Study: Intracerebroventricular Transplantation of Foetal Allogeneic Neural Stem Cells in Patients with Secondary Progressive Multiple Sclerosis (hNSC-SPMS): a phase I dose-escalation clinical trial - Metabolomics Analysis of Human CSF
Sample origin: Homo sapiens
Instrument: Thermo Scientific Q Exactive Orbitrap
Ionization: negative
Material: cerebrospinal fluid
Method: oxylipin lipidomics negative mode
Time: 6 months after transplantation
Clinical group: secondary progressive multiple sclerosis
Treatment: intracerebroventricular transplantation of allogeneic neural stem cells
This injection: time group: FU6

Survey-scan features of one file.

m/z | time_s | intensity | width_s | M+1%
221.129 | 4 | 2.3e4 | 8 | -
178.948 | 5 | 2.0e4 | 4 | -
183.066 | 5 | 2.0e4 | 6 | -
181.918 | 7 | 2.1e4 | 8 | -
228.960 | 7 | 2.3e4 | 9 | -
357.924 | 7 | 2.0e4 | 9 | -
108.055 | 8 | 2.1e4 | 8 | -
217.861 | 9 | 2.0e4 | 3 | -
304.915 | 9 | 2.1e4 | 15 | -
111.008 | 10 | 2.2e4 | 6 | -
250.156 | 11 | 2.4e4 | 14 | -
167.045 | 11 | 2.0e4 | 4 | -
171.933 | 12 | 2.2e4 | 12 | -
237.125 | 12 | 2.1e4 | 13 | -
275.906 | 13 | 2.1e4 | 8 | -
261.851 | 13 | 2.2e4 | 16 | -
246.125 | 14 | 2.3e4 | 13 | -
175.087 | 15 | 2.3e4 | 18 | -
191.954 | 15 | 2.3e4 | 8 | -
252.136 | 15 | 2.4e4 | 16 | -
227.140 | 15 | 2.1e4 | 4 | -
607.040 | 15 | 2.2e4 | 7 | -
431.124 | 16 | 2.5e4 | 10 | -
237.136 | 16 | 2.0e4 | 5 | -
156.077 | 16 | 2.3e4 | 17 | -
266.151 | 16 | 2.3e4 | 12 | -
225.002 | 17 | 2.2e4 | 6 | -
199.108 | 17 | 2.5e4 | 9 | -
331.933 | 17 | 2.5e4 | 5 | -
184.109 | 17 | 2.2e4 | 6 | -
246.942 | 18 | 2.1e4 | 6 | -
181.918 | 19 | 2.2e4 | 11 | -
215.129 | 19 | 2.1e4 | 4 | -
223.120 | 19 | 2.6e4 | 9 | -
261.914 | 19 | 2.3e4 | 2 | -
201.113 | 19 | 2.2e4 | 13 | -
150.012 | 19 | 2.1e4 | 19 | -
131.043 | 21 | 2.9e4 | 13 | -
200.094 | 21 | 2.8e4 | 17 | -
256.121 | 21 | 2.6e4 | 11 | -
227.094 | 21 | 2.3e4 | 17 | -
129.018 | 21 | 2.0e4 | 9 | -
121.051 | 21 | 1.6e5 | 20 | -
230.105 | 21 | 4.4e4 | 17 | -
104.042 | 21 | 4.3e4 | 14 | -
168.041 | 21 | 3.2e4 | 9 | -
208.072 | 21 | 3.1e4 | 11 | -
145.966 | 21 | 2.5e4 | 8 | -
143.035 | 21 | 2.3e4 | 7 | -
197.083 | 21 | 2.2e4 | 7 | -
189.078 | 21 | 1.3e5 | 14 | -
179.057 | 21 | 5.9e4 | 10 | -
231.088 | 21 | 4.0e4 | 13 | -
182.057 | 21 | 3.5e4 | 8 | -
108.055 | 21 | 2.7e4 | 18 | -
115.029 | 21 | 2.6e4 | 8 | -
259.999 | 21 | 2.5e4 | 7 | -
187.072 | 21 | 2.3e4 | 6 | -
135.038 | 21 | 2.1e4 | 5 | -
118.040 | 22 | 1.2e5 | 17 | -
160.051 | 22 | 1.2e5 | 11 | -
140.046 | 22 | 1.0e5 | 13 | -
126.030 | 22 | 6.1e4 | 13 | -
138.030 | 22 | 5.7e4 | 9 | -
135.019 | 22 | 3.7e4 | 11 | -
186.067 | 22 | 3.4e4 | 11 | -
153.030 | 22 | 2.9e4 | 8 | -
199.072 | 22 | 2.4e4 | 10 | -
243.100 | 22 | 2.3e4 | 6 | -
186.929 | 22 | 2.2e4 | 3 | -
229.084 | 22 | 2.1e4 | 4 | -
136.051 | 22 | 2.8e5 | 16 | -
137.035 | 22 | 1.4e5 | 11 | -
203.057 | 22 | 4.0e4 | 7 | -
232.084 | 22 | 3.3e4 | 8 | -
147.030 | 22 | 2.8e4 | 7 | -
162.078 | 22 | 2.6e4 | 8 | -
223.083 | 22 | 2.5e4 | 5 | -
218.068 | 22 | 2.5e4 | 4 | -
170.072 | 22 | 2.1e4 | 3 | -
164.046 | 23 | 1.2e5 | 8 | -
111.019 | 23 | 9.8e4 | 18 | -
201.078 | 23 | 8.0e4 | 12 | -
191.057 | 23 | 6.5e4 | 9 | -
172.062 | 23 | 5.7e4 | 11 | -
141.030 | 23 | 5.7e4 | 9 | -
214.073 | 23 | 4.9e4 | 8 | -
183.067 | 23 | 3.6e4 | 13 | -
188.057 | 23 | 3.4e4 | 8 | -
135.029 | 23 | 3.0e4 | 4 | -
260.116 | 23 | 2.8e4 | 14 | -
244.084 | 23 | 2.5e4 | 5 | -
181.072 | 23 | 2.4e4 | 11 | -
180.041 | 23 | 2.4e4 | 5 | -
196.062 | 23 | 2.3e4 | 6 | -
255.100 | 23 | 2.3e4 | 4 | -
164.065 | 23 | 2.2e4 | 4 | -
131.035 | 23 | 1.9e5 | 21 | -
145.051 | 23 | 1.9e5 | 11 | -
119.034 | 23 | 1.8e5 | 9 | -
157.051 | 23 | 1.4e5 | 13 | -
178.062 | 23 | 8.9e4 | 11 | -
173.046 | 23 | 7.3e4 | 9 | -
123.019 | 23 | 7.0e4 | 9 | -
150.030 | 23 | 6.6e4 | 9 | -
205.073 | 23 | 6.5e4 | 9 | -
193.073 | 23 | 6.2e4 | 10 | -
190.062 | 23 | 5.8e4 | 11 | -
142.040 | 23 | 5.7e4 | 12 | -
149.035 | 23 | 5.3e4 | 10 | -
190.073 | 23 | 5.0e4 | 10 | -
172.051 | 23 | 4.2e4 | 11 | -
217.073 | 23 | 4.1e4 | 8 | -
163.051 | 23 | 4.0e4 | 16 | -
137.046 | 23 | 3.9e4 | 11 | -
199.062 | 23 | 3.9e4 | 10 | -
135.067 | 23 | 3.4e4 | 28 | -
184.062 | 23 | 3.2e4 | 11 | -
200.057 | 23 | 3.1e4 | 6 | -
129.029 | 23 | 3.0e4 | 19 | -
212.094 | 23 | 2.9e4 | 11 | -
162.030 | 23 | 2.8e4 | 6 | -
169.051 | 23 | 2.6e4 | 15 | -
205.962 | 23 | 2.6e4 | 19 | -
248.115 | 23 | 2.6e4 | 10 | -
209.068 | 23 | 2.5e4 | 4 | -
167.057 | 23 | 2.5e4 | 8 | -
226.073 | 23 | 2.5e4 | 4 | -
230.068 | 23 | 2.5e4 | 2 | -
221.068 | 23 | 2.5e4 | 4 | -
234.100 | 23 | 2.4e4 | 7 | -
241.084 | 23 | 2.4e4 | 6 | -
258.100 | 23 | 2.3e4 | 6 | -
249.099 | 23 | 2.1e4 | 10 | -
240.089 | 23 | 2.1e4 | 4 | -
122.035 | 23 | 2.9e5 | 12 | -
107.035 | 23 | 1.5e5 | 14 | -
175.062 | 23 | 1.5e5 | 11 | -
171.067 | 23 | 1.2e5 | 20 | -
152.046 | 23 | 1.1e5 | 10 | -
187.062 | 23 | 1.0e5 | 9 | -
119.024 | 23 | 1.0e5 | 13 | -
146.035 | 23 | 9.0e4 | 10 | -
202.073 | 23 | 7.8e4 | 9 | -
216.089 | 23 | 5.9e4 | 11 | -
176.046 | 23 | 5.1e4 | 8 | -
156.056 | 23 | 4.9e4 | 21 | -
228.089 | 23 | 4.6e4 | 10 | -
198.078 | 23 | 4.4e4 | 13 | -
158.035 | 23 | 4.2e4 | 9 | -
213.078 | 23 | 3.8e4 | 14 | -
220.084 | 23 | 3.4e4 | 7 | -
194.057 | 23 | 3.2e4 | 8 | -
174.077 | 23 | 3.1e4 | 24 | -
213.088 | 23 | 3.0e4 | 11 | -
195.088 | 23 | 2.9e4 | 17 | -
160.062 | 23 | 2.6e4 | 7 | -
180.923 | 23 | 2.4e4 | 7 | -
161.972 | 23 | 2.2e4 | 7 | -
170.056 | 23 | 2.2e4 | 5 | -
185.046 | 23 | 2.2e4 | 4 | -
163.062 | 24 | 2.4e5 | 11 | -
133.051 | 24 | 1.2e5 | 17 | -
219.088 | 24 | 5.5e4 | 16 | -
242.105 | 24 | 3.5e4 | 15 | -
167.046 | 24 | 3.2e4 | 14 | -
210.078 | 24 | 3.0e4 | 9 | -
145.040 | 24 | 2.6e4 | 5 | -
159.030 | 24 | 2.5e4 | 6 | -
184.072 | 24 | 2.2e4 | 7 | -
447.083 | 24 | 2.1e4 | 3 | -
204.089 | 24 | 3.7e4 | 13 | -
267.073 | 24 | 2.3e4 | 17 | -
155.036 | 24 | 2.1e4 | 4 | -
186.078 | 24 | 6.0e4 | 13 | -
246.100 | 24 | 3.2e4 | 10 | -
121.059 | 24 | 2.9e4 | 22 | -
196.072 | 24 | 2.9e4 | 19 | -
274.131 | 24 | 2.6e4 | 17 | -
263.115 | 24 | 2.5e4 | 11 | -
177.041 | 24 | 2.3e4 | 5 | -
159.056 | 24 | 2.0e4 | 8 | -
149.046 | 25 | 1.1e5 | 12 | -
134.894 | 25 | 4.3e4 | 19 | -
117.045 | 25 | 2.9e4 | 17 | -
140.034 | 25 | 2.4e4 | 7 | -
143.938 | 25 | 2.2e4 | 5 | -
283.265 | 25 | 2.1e4 | 4 | -
107.043 | 25 | 9.8e4 | 17 | -
237.099 | 26 | 3.3e4 | 27 | -
251.115 | 26 | 2.6e4 | 30 | -
215.129 | 26 | 2.1e4 | 6 | -
201.088 | 26 | 2.1e4 | 2 | -
133.059 | 26 | 2.1e4 | 7 | -
218.104 | 27 | 2.7e4 | 17 | -
213.113 | 27 | 2.0e4 | 9 | -
175.861 | 27 | 2.0e4 | 7 | -
223.120 | 27 | 2.5e4 | 8 | -
584.139 | 27 | 2.4e4 | 4 | -
297.244 | 28 | 2.5e4 | 8 | -
146.922 | 28 | 9.6e4 | 3 | -
166.086 | 28 | 2.5e4 | 8 | -
256.130 | 28 | 2.3e4 | 4 | -
170.081 | 28 | 2.1e4 | 6 | -
660.001 | 28 | 2.0e4 | 5 | -
145.966 | 28 | 2.2e4 | 2 | -
208.953 | 28 | 2.0e4 | 4 | -
176.092 | 29 | 3.4e4 | 10 | -
219.125 | 29 | 3.1e4 | 9 | -
315.042 | 29 | 2.6e4 | 5 | -
391.073 | 29 | 2.3e4 | 5 | -
205.098 | 29 | 2.3e4 | 4 | -
146.081 | 30 | 3.3e4 | 11 | -
261.136 | 30 | 2.8e4 | 8 | -
236.140 | 30 | 4.1e4 | 10 | -
157.097 | 30 | 3.2e4 | 8 | -
210.124 | 30 | 2.7e4 | 6 | -
248.141 | 30 | 2.7e4 | 7 | -
250.120 | 30 | 2.4e4 | 7 | -
180.114 | 30 | 2.1e4 | 2 | -
207.114 | 30 | 3.0e4 | 9 | -
339.920 | 30 | 2.6e4 | 3 | -
132.066 | 30 | 2.6e4 | 7 | -
261.914 | 30 | 2.3e4 | 9 | -
182.082 | 31 | 3.2e4 | 10 | -
140.058 | 31 | 2.5e4 | 10 | -
211.109 | 31 | 2.7e4 | 9 | -
184.097 | 31 | 2.6e4 | 7 | -
320.887 | 32 | 9.5e4 | 3 | -
118.965 | 32 | 7.1e4 | 4 | -
308.886 | 32 | 4.8e4 | 3 | -
459.871 | 32 | 4.1e4 | 3 | -
294.893 | 32 | 4.0e4 | 2 | -
332.963 | 32 | 3.8e4 | 3 | -
235.922 | 32 | 3.8e4 | 2 | -
280.905 | 32 | 3.8e4 | 3 | -
261.047 | 32 | 3.5e4 | 3 | -
168.998 | 32 | 3.4e4 | 3 | -
597.011 | 32 | 3.1e4 | 3 | -
294.902 | 32 | 3.1e4 | 3 | -
276.914 | 33 | 2.1e5 | 4 | 15
234.935 | 33 | 8.3e4 | 3 | -
157.999 | 33 | 7.3e4 | 4 | -
139.983 | 33 | 6.4e4 | 3 | -
260.942 | 33 | 5.8e4 | 3 | -
175.959 | 33 | 5.5e4 | 4 | -
405.865 | 33 | 4.9e4 | 3 | -
297.878 | 33 | 4.3e4 | 3 | -
243.036 | 33 | 4.2e4 | 4 | -
292.930 | 33 | 4.0e4 | 2 | -
290.941 | 33 | 3.9e4 | 3 | -
189.008 | 33 | 3.9e4 | 4 | -
302.914 | 33 | 3.8e4 | 2 | -
205.002 | 33 | 3.7e4 | 4 | -
210.950 | 33 | 3.4e4 | 4 | -
231.036 | 33 | 3.0e4 | 3 | -
219.845 | 33 | 3.0e4 | 3 | -
128.071 | 33 | 2.8e4 | 11 | -
148.949 | 33 | 3.1e5 | 4 | 13
131.983 | 33 | 2.6e5 | 4 | 13
290.934 | 33 | 2.2e5 | 4 | -
389.887 | 33 | 1.9e5 | 3 | -
307.907 | 33 | 1.8e5 | 4 | -
418.891 | 33 | 1.5e5 | 3 | -
120.954 | 33 | 1.4e5 | 4 | -
286.958 | 33 | 1.2e5 | 3 | -
516.898 | 33 | 1.0e5 | 3 | -
216.969 | 33 | 1.0e5 | 3 | -
302.930 | 33 | 8.7e4 | 3 | -
289.949 | 33 | 8.2e4 | 3 | -
434.867 | 33 | 7.2e4 | 3 | -
314.970 | 33 | 6.8e4 | 3 | -
400.938 | 33 | 6.2e4 | 3 | -
308.906 | 33 | 6.1e4 | 3 | -
517.899 | 33 | 6.0e4 | 2 | -
247.911 | 33 | 5.7e4 | 3 | -
300.973 | 33 | 5.5e4 | 3 | -
253.965 | 33 | 5.4e4 | 2 | -
518.895 | 33 | 5.4e4 | 2 | -
398.976 | 33 | 5.3e4 | 2 | -
305.927 | 33 | 5.2e4 | 3 | -
298.885 | 33 | 4.4e4 | 2 | -
273.911 | 33 | 4.4e4 | 3 | -
260.918 | 33 | 4.4e4 | 5 | -
265.878 | 33 | 4.0e4 | 3 | -
212.005 | 33 | 4.0e4 | 2 | -
178.948 | 33 | 3.9e4 | 3 | -
266.925 | 33 | 3.7e4 | 2 | -
143.019 | 33 | 3.6e4 | 3 | -
331.001 | 33 | 3.5e4 | 3 | -
361.943 | 33 | 3.4e4 | 2 | -
421.837 | 33 | 3.4e4 | 3 | -
322.942 | 33 | 2.5e5 | 3 | 26
114.987 | 33 | 2.5e5 | 4 | -
284.996 | 33 | 2.3e5 | 3 | 25
164.934 | 33 | 1.9e5 | 4 | 13
129.003 | 33 | 1.8e5 | 4 | -
500.920 | 33 | 1.7e5 | 3 | 53
358.945 | 33 | 1.5e5 | 3 | -
136.939 | 33 | 1.4e5 | 4 | -
164.944 | 33 | 1.3e5 | 3 | -
159.981 | 33 | 1.1e5 | 6 | -
255.980 | 33 | 1.1e5 | 3 | -
276.954 | 33 | 1.1e5 | 3 | -
208.961 | 33 | 1.1e5 | 4 | -
472.925 | 33 | 1.0e5 | 2 | -
155.978 | 33 | 1.0e5 | 4 | -
420.889 | 33 | 1.0e5 | 3 | -
231.916 | 33 | 9.7e4 | 3 | -
278.925 | 33 | 9.5e4 | 3 | -
126.988 | 33 | 8.7e4 | 4 | -
421.888 | 33 | 8.7e4 | 3 | -
316.985 | 33 | 7.7e4 | 3 | -
256.964 | 33 | 7.6e4 | 3 | -
529.091 | 33 | 7.4e4 | 3 | 52
470.905 | 33 | 7.2e4 | 3 | -
361.892 | 33 | 7.2e4 | 3 | -
390.917 | 33 | 7.1e4 | 3 | -
474.923 | 33 | 7.0e4 | 2 | -
294.880 | 33 | 6.8e4 | 3 | -
294.947 | 33 | 6.7e4 | 3 | -
200.989 | 33 | 6.6e4 | 4 | -
154.983 | 33 | 6.5e4 | 3 | -
269.960 | 33 | 6.2e4 | 3 | -
360.942 | 33 | 6.0e4 | 3 | -
426.919 | 33 | 5.9e4 | 2 | -
243.980 | 33 | 5.9e4 | 3 | -
279.912 | 33 | 5.8e4 | 4 | -
142.983 | 33 | 5.7e4 | 3 | -
280.913 | 33 | 5.3e4 | 3 | -
458.870 | 33 | 5.1e4 | 2 | -
175.968 | 33 | 5.1e4 | 4 | -
122.951 | 33 | 4.8e4 | 3 | -
498.941 | 33 | 4.7e4 | 2 | -
248.919 | 33 | 4.7e4 | 3 | -
313.922 | 33 | 4.6e4 | 3 | -
369.961 | 33 | 4.5e4 | 2 | -
236.933 | 33 | 4.2e4 | 3 | -
330.949 | 33 | 4.1e4 | 2 | -
376.910 | 33 | 4.1e4 | 2 | -
185.030 | 33 | 4.0e4 | 3 | -
260.951 | 33 | 3.8e4 | 1 | -
195.113 | 33 | 3.8e4 | 9 | -
378.908 | 33 | 3.7e4 | 1 | -
271.957 | 33 | 3.7e4 | 2 | -
266.886 | 33 | 3.4e4 | 2 | -
287.970 | 33 | 3.3e4 | 4 | -
461.868 | 33 | 3.3e4 | 2 | -
172.993 | 33 | 3.2e4 | 3 | -
258.979 | 33 | 3.2e4 | 10 | -
309.905 | 33 | 2.9e4 | 3 | -
325.889 | 33 | 2.9e4 | 3 | -
225.897 | 33 | 2.9e4 | 12 | -
384.961 | 34 | 1.6e5 | 3 | 42
217.020 | 34 | 1.4e5 | 4 | -
184.903 | 34 | 7.6e4 | 4 | -
102.987 | 34 | 7.1e4 | 4 | -
263.918 | 34 | 7.1e4 | 3 | -
146.970 | 34 | 6.5e4 | 4 | -
173.030 | 34 | 5.1e4 | 5 | -
247.031 | 34 | 4.3e4 | 3 | -
503.867 | 34 | 4.3e4 | 2 | -
330.976 | 34 | 4.1e4 | 3 | -
229.020 | 34 | 3.8e4 | 3 | -
200.005 | 34 | 3.6e4 | 3 | -
197.005 | 34 | 3.6e4 | 3 | -
289.923 | 34 | 3.5e4 | 3 | -
203.004 | 34 | 2.6e5 | 4 | -
426.932 | 34 | 1.2e5 | 3 | -
230.151 | 34 | 4.8e4 | 2 | -
598.008 | 34 | 3.3e4 | 9 | -
670.030 | 34 | 3.1e4 | 3 | -
340.947 | 34 | 3.1e5 | 2 | 26
356.924 | 34 | 1.2e5 | 3 | -
232.923 | 34 | 1.2e5 | 4 | -
343.894 | 34 | 1.1e5 | 4 | -
232.932 | 34 | 8.7e4 | 1 | -
457.874 | 34 | 8.5e4 | 3 | -
116.985 | 34 | 4.0e4 | 5 | -
292.975 | 35 | 2.1e5 | 2 | -
380.939 | 35 | 1.4e5 | 1 | -
270.992 | 35 | 1.3e5 | 2 | -
424.912 | 35 | 1.2e5 | 1 | -
306.990 | 35 | 9.9e4 | 1 | -
560.886 | 35 | 9.7e4 | 2 | -
492.899 | 35 | 9.3e4 | 2 | -
192.928 | 35 | 6.4e4 | 3 | -
285.008 | 35 | 6.1e4 | 2 | -
179.093 | 35 | 3.1e4 | 3 | -
748.871 | 35 | 2.4e5 | 2 | 30
411.881 | 35 | 1.8e5 | 2 | 21
258.916 | 35 | 1.7e5 | 2 | -
297.901 | 35 | 1.4e5 | 2 | -
406.967 | 35 | 1.3e5 | 2 | -
682.882 | 35 | 1.2e5 | 1 | -
338.980 | 35 | 9.8e4 | 2 | -
342.873 | 35 | 9.0e4 | 2 | -
420.983 | 35 | 8.9e4 | 1 | -
360.962 | 35 | 8.7e4 | 2 | -
145.097 | 35 | 8.5e4 | 2 | -
